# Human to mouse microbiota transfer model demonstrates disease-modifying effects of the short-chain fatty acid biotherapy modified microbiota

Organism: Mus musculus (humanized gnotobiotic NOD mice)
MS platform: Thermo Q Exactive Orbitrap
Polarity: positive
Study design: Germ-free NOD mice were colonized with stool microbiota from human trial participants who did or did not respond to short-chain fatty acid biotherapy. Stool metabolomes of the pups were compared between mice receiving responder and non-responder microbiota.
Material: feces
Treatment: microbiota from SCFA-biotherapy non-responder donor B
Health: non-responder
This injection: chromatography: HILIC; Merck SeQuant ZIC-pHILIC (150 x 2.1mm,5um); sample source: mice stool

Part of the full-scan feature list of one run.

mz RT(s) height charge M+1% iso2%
250.0716 533 1.2e6 - - -
208.0974 534 3.6e6 - - -
128.0709 534 2.6e6 - - -
306.1443 534 2.6e6 - - -
244.0984 534 1.7e6 - - -
301.1227 534 1.4e6 - - -
307.1027 534 1.3e6 - - -
358.1629 534 1.1e6 - - -
176.1286 535 3.3e6 - - -
224.1287 535 2.7e6 - - -
204.0873 536 4.3e6 - - -
330.1181 536 2.1e6 - - -
167.0457 536 1.8e6 - - -
331.1291 536 1.7e6 - - -
166.1078 536 1.5e6 - - -
341.2632 537 1.5e6 - - -
301.1393 538 2.9e6 - - -
350.1638 538 2.2e6 - - -
282.0974 538 1.6e6 - - -
299.1236 539 4.7e6 - - -
284.1255 539 4.4e6 - - -
260.0924 539 2.1e6 - - -
197.1031 539 1.9e6 - - -
361.1618 539 1.5e6 - - -
423.1751 539 1.1e6 - - -
351.1555 540 1.8e6 - - -
306.1923 540 1.6e6 - - -
234.0772 541 2.9e6 - - -
357.1830 541 2.3e6 - - -
380.1777 541 1.6e6 - - -
308.1131 542 2.2e6 - - -
289.1651 542 1.7e6 - - -
231.1143 543 2.5e6 - - -
319.1495 543 1.1e6 - - -
255.0980 543 1.7e6 - - -
298.1486 544 1.8e6 - - -
662.3364 544 1.4e6 - - -
333.1445 544 1.3e6 - - -
210.0879 545 4.0e6 - - -
253.1552 545 2.7e6 - - -
99.0555 545 2.1e6 - - -
198.1132 545 1.6e6 - - -
333.1643 545 1.4e6 - - -
234.1342 546 4.5e6 - - -
432.1981 546 3.4e6 - - -
296.1618 546 2.4e6 - - -
231.0519 546 1.5e6 - - -
382.2085 546 1.3e6 - - -
330.1827 546 1.2e6 - - -
374.2046 546 1.2e6 - - -
332.1597 547 3.0e6 - - -
300.1431 547 2.8e6 - - -
117.0548 547 2.4e6 - - -
585.3000 547 1.2e6 - - -
266.1389 547 1.2e6 - - -
239.1395 548 3.7e6 - - -
220.1084 548 1.8e6 - - -
199.0607 548 1.2e6 - - -
397.1619 548 1.2e6 - - -
240.1344 548 1.1e6 - - -
159.0769 549 2.2e6 - - -
209.0677 549 1.3e6 - - -
247.0917 549 1.2e6 - - -
271.1009 549 1.2e6 - - -
180.0861 549 1.1e6 - - -
289.2129 549 1.1e6 - - -
226.1288 550 3.1e6 - - -
186.1243 551 2.2e6 - - -
203.1031 551 2.1e6 - - -
274.1291 552 5.7e6 - - -
349.1400 552 2.9e6 - - -
556.1666 552 2.3e6 - - -
209.1031 552 2.1e6 - - -
291.1274 552 1.9e6 - - -
293.1866 552 1.6e6 - - -
835.8936 552 1.6e6 - - -
304.1028 552 1.4e6 - - -
263.1027 552 1.2e6 - - -
406.1711 552 1.1e6 - - -
233.0591 552 1.1e6 - - -
338.1231 553 3.0e6 - - -
208.0833 553 1.6e6 - - -
208.1185 553 2.7e6 - - -
316.1382 553 2.7e6 - - -
189.0957 553 2.4e6 - - -
374.2371 553 1.7e6 - - -
380.1552 553 1.3e6 - - -
296.1130 554 5.0e6 - - -
332.1337 554 2.5e6 - - -
467.2510 554 2.0e6 - - -
286.1076 554 1.9e6 - - -
406.2086 554 1.8e6 - - -
362.1440 554 1.6e6 - - -
412.1616 554 1.5e6 - - -
366.2139 554 1.4e6 - - -
175.0804 554 1.3e6 - - -
394.1980 554 1.2e6 - - -
254.1391 555 3.4e6 - - -
338.1715 555 2.5e6 - - -
269.1497 555 2.4e6 - - -
99.0442 555 2.0e6 - - -
146.0604 555 1.5e6 - - -
126.0665 555 1.5e6 - - -
367.1504 555 1.3e6 - - -
336.1921 556 2.7e6 - - -
300.1066 556 1.2e6 - - -
836.3930 556 1.2e6 - - -
320.1975 556 1.1e6 - - -
197.0927 557 5.9e6 1 13 -
286.1421 557 4.4e6 - - -
257.1501 557 2.6e6 - - -
239.1228 557 2.3e6 - - -
172.1084 557 2.2e6 - - -
218.1392 557 1.6e6 - - -
246.0979 558 4.3e6 - - -
110.0602 558 3.1e6 - - -
276.1591 558 2.4e6 - - -
424.1821 558 2.2e6 - - -
293.1117 558 2.1e6 - - -
158.1180 558 2.0e6 - - -
216.0697 558 1.9e6 - - -
334.1293 558 1.6e6 - - -
326.1435 558 1.4e6 - - -
212.1287 558 1.3e6 - - -
318.1822 558 1.2e6 - - -
358.1482 558 1.2e6 - - -
360.2135 558 1.1e6 - - -
154.0866 559 4.7e6 - - -
329.1834 559 2.9e6 - - -
241.1016 559 2.4e6 - - -
218.0928 559 1.4e6 - - -
262.0805 559 1.1e6 - - -
144.0658 560 5.1e6 - - -
666.3268 560 1.9e6 - - -
303.1347 560 1.5e6 - - -
166.0503 560 1.1e6 - - -
275.0755 561 2.4e6 - - -
179.0820 561 2.0e6 - - -
409.1725 562 4.8e6 - - -
364.1863 562 1.3e6 - - -
291.1080 563 4.8e6 - - -
282.1205 563 3.8e6 - - -
306.1193 563 3.7e6 - - -
111.0441 563 3.6e6 - - -
386.1444 563 2.2e6 - - -
354.2023 563 2.1e6 - - -
347.1574 563 2.0e6 - - -
252.1084 563 2.0e6 - - -
175.1083 563 1.9e6 - - -
215.0817 563 1.6e6 - - -
382.2080 563 1.2e6 - - -
247.1167 563 1.2e6 - - -
262.1655 563 4.4e6 - - -
269.0977 563 1.7e6 - - -
184.0974 563 1.4e6 - - -
441.1904 563 1.1e6 - - -
156.0659 564 5.8e6 - - -
264.1100 564 2.4e6 - - -
665.8256 564 2.0e6 1 47 -
254.1141 564 1.9e6 - - -
288.1255 564 1.8e6 - - -
183.0851 564 1.5e6 - - -
276.1447 565 5.9e6 - - -
255.1457 565 2.6e6 - - -
252.1234 565 2.2e6 - - -
188.0381 565 1.5e6 - - -
267.1207 565 1.4e6 - - -
225.1238 566 3.9e6 - - -
162.0765 566 2.5e6 - - -
227.1282 566 2.0e6 - - -
354.1181 566 1.3e6 - - -
335.1609 566 1.3e6 - - -
215.1248 566 1.2e6 - - -
156.0769 566 1.1e6 - - -
186.1130 567 1.6e6 - - -
330.1552 567 1.2e6 - - -
313.0899 568 2.5e6 - - -
334.0931 568 2.2e6 - - -
174.0224 568 2.1e6 - - -
187.0719 568 1.8e6 - - -
244.0815 568 1.8e6 - - -
153.0550 568 1.2e6 - - -
439.1726 568 1.1e6 - - -
245.1499 569 3.6e6 - - -
215.0680 569 3.1e6 - - -
364.1387 569 1.9e6 - - -
374.2060 569 1.5e6 - - -
169.0500 569 1.3e6 - - -
315.1052 569 1.2e6 - - -
227.0922 569 1.1e6 - - -
396.1924 570 2.0e6 - - -
278.1028 570 1.6e6 - - -
152.0709 571 4.4e6 - - -
412.1630 571 1.3e6 - - -
387.1758 572 2.8e6 - - -
295.1043 572 2.2e6 - - -
196.0835 572 1.4e6 - - -
229.1551 573 4.8e6 - - -
320.1975 573 1.9e6 - - -
243.0976 573 1.1e6 - - -
